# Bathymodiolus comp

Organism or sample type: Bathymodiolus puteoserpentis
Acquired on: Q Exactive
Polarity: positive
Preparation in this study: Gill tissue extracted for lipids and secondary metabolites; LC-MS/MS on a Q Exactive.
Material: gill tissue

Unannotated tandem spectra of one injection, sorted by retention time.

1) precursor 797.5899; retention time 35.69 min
{"peakList": {"301.1408": 2165, "413.2660": 9999, "414.2677": 1019}}

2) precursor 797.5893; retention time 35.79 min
{"peakList": {"301.1407": 1809, "413.2664": 9999, "414.2711": 1064}}

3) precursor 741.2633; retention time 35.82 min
{"peakList": {"104.1074": 860, "184.0735": 1311, "301.1410": 2409, "302.1440": 453, "350.9879": 773, "413.2661": 9999, "414.2694": 2322}}

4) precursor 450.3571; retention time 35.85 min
{"peakList": {"57.0706": 580, "59.0612": 2419, "60.0564": 493, "60.0816": 9999, "90.9771": 569, "313.2058": 564}}

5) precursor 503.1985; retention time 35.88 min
{"peakList": {"71.0862": 611, "149.0231": 613, "216.9479": 1000, "259.9409": 507, "260.9377": 2180, "276.9497": 1493, "277.9515": 2304, "278.9485": 9999, "279.9516": 537, "296.9588": 428, "403.2297": 496}}

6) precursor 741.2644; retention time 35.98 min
{"peakList": {"90.9770": 583, "104.1073": 630, "184.0730": 2380, "301.1423": 2566, "350.9878": 521, "413.2666": 9999, "414.2707": 2580}}

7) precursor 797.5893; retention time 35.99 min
{"peakList": {"301.1399": 1838, "413.2662": 9999, "414.2697": 1128}}

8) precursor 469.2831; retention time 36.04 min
{"peakList": {"59.0500": 438, "89.0601": 458, "101.0601": 449, "349.2405": 5156, "350.2442": 599, "367.2516": 9999, "368.2556": 1135, "385.2626": 1433}}

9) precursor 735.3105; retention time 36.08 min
{"peakList": {"59.0499": 1179, "86.0964": 422, "89.0608": 522, "90.9769": 958, "104.1072": 576, "122.8350": 459, "150.1711": 561, "153.8693": 541, "155.1859": 505, "156.8452": 462, "272.9820": 573, "274.9789": 2308, "314.7227": 534, "345.1734": 567, "348.9915": 738, "350.9866": 9999, "351.0248": 658, "376.2040": 639, "377.2046": 2116, "393.2160": 525, "397.1788": 541, "407.3109": 6020, "408.3156": 1053, "524.5640": 520}}

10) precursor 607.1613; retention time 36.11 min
{"peakList": {"66.9315": 971, "97.1014": 467, "373.2112": 1239, "374.2139": 1311, "375.2050": 9999, "376.2069": 3884, "377.2036": 9047, "378.2067": 2229, "379.2054": 646, "393.2164": 909, "394.2185": 690, "395.2148": 1221, "531.1465": 532, "548.1614": 497, "549.1576": 1506, "550.1567": 463}}

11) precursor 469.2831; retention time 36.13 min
{"peakList": {"349.2406": 5312, "350.2440": 503, "367.2517": 9999, "368.2550": 1014, "385.2622": 1470}}

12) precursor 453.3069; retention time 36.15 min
{"peakList": {"59.0499": 699, "83.0861": 406, "161.0294": 9999, "162.0307": 712, "179.0399": 604, "218.9395": 584, "311.2580": 435, "333.2612": 468, "351.2737": 2241, "367.3204": 447, "369.2846": 4223, "370.2873": 759, "377.1907": 460, "379.2065": 638, "387.2953": 534}}

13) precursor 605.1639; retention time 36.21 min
{"peakList": {"104.1075": 431, "371.1927": 988, "373.2082": 9451, "374.2123": 2845, "375.2053": 8145, "376.2066": 4035, "377.2041": 9999, "378.2049": 796, "391.2163": 1418, "393.2153": 1452, "395.2151": 1265, "521.1449": 419, "529.1471": 794, "547.1605": 2467}}

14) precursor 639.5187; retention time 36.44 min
{"peakList": {"59.0498": 436, "90.9770": 403, "104.1072": 433, "331.2465": 3774, "332.2514": 749, "349.2578": 8319, "350.2613": 995, "353.2418": 433, "367.2690": 9999, "368.2717": 1109, "371.1921": 422, "385.2810": 1625}}

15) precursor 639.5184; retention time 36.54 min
{"peakList": {"331.2465": 3183, "332.2513": 435, "349.2583": 7240, "350.2596": 1114, "353.2419": 488, "367.2687": 9999, "368.2724": 1061, "371.1926": 743, "385.2787": 1604}}

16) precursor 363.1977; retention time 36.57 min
{"peakList": {"89.0603": 276, "165.0362": 276, "179.0517": 268, "183.0100": 231, "201.0209": 283, "237.0570": 363, "238.0649": 249, "266.2475": 1110, "302.2241": 914, "331.2467": 2202, "332.2498": 282, "336.8030": 360, "349.2583": 3269, "350.2604": 312, "359.1658": 619, "361.1819": 5361, "363.1977": 9999}}

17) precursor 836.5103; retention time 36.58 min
{"peakList": {"95.0859": 400, "184.0737": 597, "218.9394": 2059, "221.9506": 2439, "259.9656": 2342, "353.2442": 569, "371.1929": 4462, "372.1958": 579, "467.1911": 1711, "485.1981": 801, "528.2416": 9999, "529.2446": 1268}}

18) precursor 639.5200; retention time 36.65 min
{"peakList": {"66.9516": 748, "89.0601": 713, "331.2465": 3235, "349.2585": 7480, "350.2608": 1067, "353.2435": 602, "367.2689": 9999, "368.2721": 1251, "371.1913": 519, "385.2798": 1636}}

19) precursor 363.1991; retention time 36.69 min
{"peakList": {"72.9381": 261, "90.9482": 220, "165.0365": 235, "179.0531": 264, "183.0109": 274, "199.0055": 246, "201.0211": 295, "237.0586": 334, "238.0661": 226, "266.2485": 1092, "289.1614": 254, "302.2256": 1030, "331.2480": 2176, "332.2503": 303, "336.8041": 258, "349.2596": 3388, "350.2621": 352, "359.1675": 645, "361.1834": 5058, "363.1992": 9999}}

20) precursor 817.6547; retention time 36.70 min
{"peakList": {"371.1922": 539, "407.3145": 9999, "408.3183": 1450, "433.3304": 8617, "434.3326": 1365}}

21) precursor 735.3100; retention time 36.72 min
{"peakList": {"71.0860": 461, "90.9766": 505, "272.9829": 1683, "274.9793": 908, "348.9908": 1583, "350.9867": 9999, "369.1754": 597, "371.1907": 2132, "373.1878": 715, "407.3127": 5439, "408.3174": 804, "523.5057": 400}}

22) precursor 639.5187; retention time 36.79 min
{"peakList": {"90.9772": 489, "331.2470": 2585, "332.2497": 570, "349.2581": 6703, "350.2612": 929, "353.2425": 524, "367.2687": 9999, "368.2720": 1359, "371.1919": 776, "385.2798": 1313}}

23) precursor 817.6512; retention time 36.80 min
{"peakList": {"371.1941": 442, "407.3127": 8993, "408.3154": 467, "433.3283": 9999, "434.3304": 897}}

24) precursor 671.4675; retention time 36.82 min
{"peakList": {"59.0499": 628, "361.1829": 1295, "362.1974": 792, "363.1974": 9999, "364.1991": 976, "367.2685": 576, "371.1934": 603, "373.1859": 695, "374.1919": 520, "375.1864": 1709}}

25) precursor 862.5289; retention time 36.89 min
{"peakList": {"187.9447": 643, "218.9395": 3794, "221.9508": 1828, "229.9548": 801, "247.9668": 5756, "258.7898": 493, "259.9659": 2463, "277.9773": 1822, "353.2446": 458, "357.2108": 810, "367.3199": 8593, "371.1920": 2666, "373.2034": 626, "410.8758": 446, "413.2384": 654, "431.2490": 2861, "480.2220": 2651, "491.1918": 2469, "493.2047": 9999, "494.2090": 532, "509.1967": 1562, "511.2164": 3225, "527.2096": 2846, "681.4182": 502, "840.2795": 492}}

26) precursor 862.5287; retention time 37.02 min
{"peakList": {"187.9453": 710, "218.9388": 3408, "221.9504": 2099, "229.9555": 1359, "247.9664": 4892, "259.9658": 2090, "277.9774": 1634, "357.2141": 689, "367.3204": 6625, "371.1918": 1583, "373.2064": 1221, "413.2440": 483, "431.2498": 2490, "480.2201": 2217, "491.1898": 2712, "493.2051": 9999, "494.2115": 748, "509.2004": 1720, "511.2134": 2209, "527.2079": 2656, "529.9906": 453, "554.2561": 778, "691.6920": 474, "853.1583": 429}}

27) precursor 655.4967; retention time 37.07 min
{"peakList": {"347.2251": 9999, "348.2291": 897, "357.1769": 649, "359.1920": 1882, "365.2358": 1350, "371.1929": 1494, "373.1893": 1161, "501.1523": 408}}

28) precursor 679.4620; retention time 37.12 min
{"peakList": {"353.1803": 497, "369.1765": 1527, "371.1920": 9999, "372.1961": 795, "679.4598": 6845}}

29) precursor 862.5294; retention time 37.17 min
{"peakList": {"97.9845": 626, "153.1888": 591, "203.9392": 837, "218.9394": 5732, "221.9500": 2778, "229.9577": 1413, "247.9657": 6113, "259.9665": 3420, "272.0260": 654, "277.9759": 1153, "320.8737": 741, "357.2137": 1295, "367.3209": 9906, "368.3232": 695, "371.1920": 2246, "413.2389": 631, "431.2498": 2619, "456.9553": 693, "480.2221": 2881, "491.1892": 3459, "493.2057": 9999, "494.2067": 979, "509.1979": 996, "511.2149": 2883, "514.5833": 749, "516.4974": 699, "527.2113": 2685, "544.9838": 773, "640.8082": 751, "731.5866": 939}}

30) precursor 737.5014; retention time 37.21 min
{"peakList": {"115.0756": 218, "347.2283": 303, "371.1898": 240, "562.4349": 323, "737.5048": 9999}}

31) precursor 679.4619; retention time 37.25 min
{"peakList": {"59.0499": 419, "81.0703": 508, "353.1825": 407, "369.1760": 1222, "371.1920": 9999, "372.1953": 857, "679.4596": 8979}}

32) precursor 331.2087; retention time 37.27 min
{"peakList": {"98.9846": 2121, "258.8770": 1627, "268.2633": 1289, "269.2666": 9154, "270.2697": 1258, "284.8564": 489, "302.8668": 1946, "331.2088": 9999}}

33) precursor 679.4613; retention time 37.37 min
{"peakList": {"59.0498": 487, "369.1765": 782, "371.1922": 6835, "372.1971": 443, "679.4600": 9999}}

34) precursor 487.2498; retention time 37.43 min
{"peakList": {"57.0705": 461, "59.0496": 492, "69.0702": 990, "90.9769": 868, "109.1008": 413, "154.9412": 1654, "172.9520": 8187, "176.9922": 3845, "190.9627": 3843, "210.9673": 2049, "220.9353": 456, "228.9781": 2981, "334.8049": 442, "338.7986": 446, "364.7773": 959, "371.1378": 442, "373.1865": 511, "427.2583": 437, "429.1775": 506, "445.2686": 8866, "469.2386": 9999, "470.2386": 1102}}

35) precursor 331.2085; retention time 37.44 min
{"peakList": {"98.9845": 2092, "258.8768": 1618, "268.2630": 1349, "269.2664": 9096, "270.2696": 1208, "284.8560": 498, "302.8667": 2075, "331.2087": 9999}}

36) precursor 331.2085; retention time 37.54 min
{"peakList": {"98.9845": 1782, "258.8770": 1881, "268.2633": 1339, "269.2666": 8715, "270.2697": 1285, "284.8563": 545, "302.8668": 2130, "331.2087": 9999}}

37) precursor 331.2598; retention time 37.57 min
{"peakList": {"98.9845": 2668, "258.8769": 2035, "268.2632": 1535, "269.2665": 9999, "270.2697": 1579, "284.8555": 606, "302.8666": 2402}}

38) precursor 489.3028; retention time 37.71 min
{"peakList": {"69.0708": 143, "83.0858": 100, "90.9772": 68, "95.0856": 78, "145.9979": 97, "172.9517": 190, "176.9922": 804, "190.9622": 67, "195.0025": 177, "270.8760": 83, "318.3150": 388, "334.8055": 102, "335.2265": 189, "336.3226": 213, "336.8015": 281, "338.7990": 109, "340.7958": 87, "353.2362": 497, "362.7812": 233, "366.7754": 74, "371.2426": 97, "409.2284": 650, "427.2586": 82, "429.2778": 212, "445.2689": 1625, "446.2731": 790, "447.2843": 531, "471.2478": 208, "489.3008": 9999}}

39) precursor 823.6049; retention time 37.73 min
{"peakList": {"301.1402": 2125, "413.2658": 9999, "414.2704": 1326, "433.3302": 975}}

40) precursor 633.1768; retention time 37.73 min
{"peakList": {"59.0498": 455, "383.2079": 1555, "385.2085": 1747, "399.2238": 1515, "400.2268": 2109, "401.2207": 9999, "402.2223": 4467, "403.2195": 9643, "404.2221": 2863, "405.2223": 969, "557.1617": 720, "575.1699": 785}}
